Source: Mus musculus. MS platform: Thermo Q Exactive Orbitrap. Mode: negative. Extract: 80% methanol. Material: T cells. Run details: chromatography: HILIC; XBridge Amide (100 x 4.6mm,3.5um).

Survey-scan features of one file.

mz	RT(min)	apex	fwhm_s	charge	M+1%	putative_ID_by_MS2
60.0171	16.25	2.1e6	31	-	-
122.0248	16.25	1.8e6	90	-	-	C6H4NO2-
74.0249	16.25	7.0e5	36	-	-
89.0247	16.27	5.5e7	10	-	-
87.0090	16.30	8.3e5	17	-	-
75.0089	16.42	1.0e6	36	-	-
89.0247	16.44	5.8e7	32	-	-
96.9696	16.44	1.3e6	20	-	-
75.0089	16.50	9.7e5	7	-	-
60.0171	16.53	1.9e6	7	-	-
92.0346	16.59	6.6e5	42	-	-
96.9696	16.64	1.4e6	25	-	-
75.0089	16.67	9.8e5	12	-	-
89.1127	16.67	4.8e5	31	-	-
61.0180	16.78	8.4e5	10	-	-
74.0249	16.81	6.9e5	48	-	-
89.0219	16.81	5.0e5	37	-	-
173.1044	16.93	1.4e6	34	1	6	C6H14N4O2 [M-H]-
89.0247	16.95	5.8e7	25	1	3
92.0346	16.98	5.8e5	7	-	-
61.0181	17.04	8.0e5	7	-	-
96.9696	17.12	1.3e6	22	-	-
92.0346	17.15	6.2e5	20	-	-
60.0171	17.18	2.1e6	9	-	-
89.0246	17.35	5.9e7	14	1	0
60.0170	17.35	2.0e6	44	-	-
89.0246	17.41	5.6e7	9	1	0
96.9696	17.41	1.3e6	20	-	-
122.0247	17.46	1.9e6	22	-	-	C6H4NO2-
116.0717	17.49	1.6e7	110	-	-	C5H10NO2-
92.0345	17.52	6.6e5	37	-	-
89.0246	17.55	5.9e7	9	1	0
87.0090	17.55	9.9e5	129	-	-
75.0090	17.66	9.8e5	12	-	-
89.0246	17.72	6.0e7	7	-	-
119.0349	17.72	9.4e6	39	-	-
122.0247	17.72	1.9e6	27	-	-
74.0248	17.83	6.5e5	12	-	-
130.0873	17.92	4.5e7	147	-	-
116.0717	17.92	1.5e7	29	-	-	C5H10NO2-
